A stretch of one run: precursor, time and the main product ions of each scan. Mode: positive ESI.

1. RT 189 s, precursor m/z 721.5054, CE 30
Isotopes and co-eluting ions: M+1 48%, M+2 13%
m=59.0612 i=100

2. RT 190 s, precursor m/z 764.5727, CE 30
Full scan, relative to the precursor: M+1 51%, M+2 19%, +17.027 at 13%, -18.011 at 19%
m=102.1281 i=100
m=60.0817 i=4

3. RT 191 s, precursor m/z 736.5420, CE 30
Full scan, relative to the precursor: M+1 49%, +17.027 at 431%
m=74.0972 i=100
m=92.1001 i=26
m=92.1061 i=23
m=441.1606 i=14
m=240.2627 i=14
m=426.7924 i=13
m=167.8039 i=11
m=189.1020 i=11

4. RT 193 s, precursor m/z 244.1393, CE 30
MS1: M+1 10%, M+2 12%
m=161.0657 i=100
m=119.0191 i=91
m=142.0349 i=57
m=179.0762 i=52
m=101.0088 i=30
m=137.0295 i=27
m=101.9503 i=13
m=160.0459 i=11
m=184.0823 i=9
m=160.9865 i=8
m=124.0246 i=7
m=179.9582 i=7
m=115.9545 i=5
m=179.9761 i=4

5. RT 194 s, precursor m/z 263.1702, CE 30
m=161.0656 i=100
m=119.0191 i=82
m=132.1382 i=69
m=179.0761 i=39
m=137.0299 i=23
m=101.0086 i=23
m=101.9501 i=22
m=161.0411 i=8
m=146.1535 i=7
m=119.9606 i=7
m=203.1118 i=5
m=116.0706 i=5
m=198.0283 i=5
m=160.9872 i=4

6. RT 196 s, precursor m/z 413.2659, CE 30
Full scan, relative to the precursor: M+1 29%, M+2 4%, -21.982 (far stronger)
m=59.0612 i=100
m=413.2644 i=61
m=191.1070 i=60
m=382.3822 i=45
m=94.8835 i=38

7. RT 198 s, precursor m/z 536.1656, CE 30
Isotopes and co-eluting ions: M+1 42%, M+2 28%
m=299.0616 i=100
m=167.0555 i=31
m=344.9751 i=18
m=92.1059 i=18
m=149.0449 i=16
m=92.1000 i=15
m=239.0950 i=14
m=359.0284 i=12
m=415.0361 i=12
m=281.0514 i=11
m=233.9934 i=10
m=91.0580 i=10
m=73.0476 i=8
m=125.1188 i=8
m=78.0992 i=8
m=62.9351 i=6
m=55.0454 i=6
m=54.0341 i=6

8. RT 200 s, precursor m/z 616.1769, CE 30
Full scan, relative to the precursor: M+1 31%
m=92.1015 i=100
m=616.1699 i=66
m=141.1475 i=38
m=165.2047 i=38
m=134.9239 i=37
m=468.2946 i=36

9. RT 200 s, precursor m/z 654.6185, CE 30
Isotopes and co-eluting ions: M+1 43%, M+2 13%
m=264.2687 i=100
m=92.1002 i=69
m=92.1062 i=62
m=503.3200 i=39
m=148.9050 i=37
m=357.8213 i=34
m=151.8174 i=32
m=135.8944 i=28
m=56.9477 i=25

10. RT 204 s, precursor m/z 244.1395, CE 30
m=161.0657 i=100
m=119.0192 i=90
m=142.0349 i=58
m=179.0760 i=45
m=137.0292 i=29
m=101.0089 i=23
m=160.0455 i=19
m=101.9504 i=18
m=92.1041 i=15
m=119.9603 i=10
m=160.9870 i=8
m=179.9578 i=7
m=179.9783 i=5
m=133.9644 i=5
m=141.8181 i=5
m=80.0762 i=5
m=89.1143 i=5
m=101.9579 i=4

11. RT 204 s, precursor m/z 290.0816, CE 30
m=205.9875 i=100
m=187.9771 i=22
m=92.1012 i=16
m=246.0173 i=14
m=169.0862 i=12
m=248.0345 i=10
m=242.2493 i=9
m=136.0505 i=6
m=98.9748 i=6
m=75.0349 i=6

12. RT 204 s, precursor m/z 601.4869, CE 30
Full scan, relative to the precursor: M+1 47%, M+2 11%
m=228.9991 i=100
m=579.2946 i=91
m=385.7619 i=89
m=104.0795 i=89
m=136.0993 i=80
m=106.9308 i=73
m=50.0324 i=71

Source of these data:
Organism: Homo sapiens
Mass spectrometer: Thermo Q Exactive Orbitrap
This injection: material: cultured CD34+-derived reticulocytes; method: lipidomics, positive mode; extract: MeOH:MeCN:H2O (5:3:2)
Data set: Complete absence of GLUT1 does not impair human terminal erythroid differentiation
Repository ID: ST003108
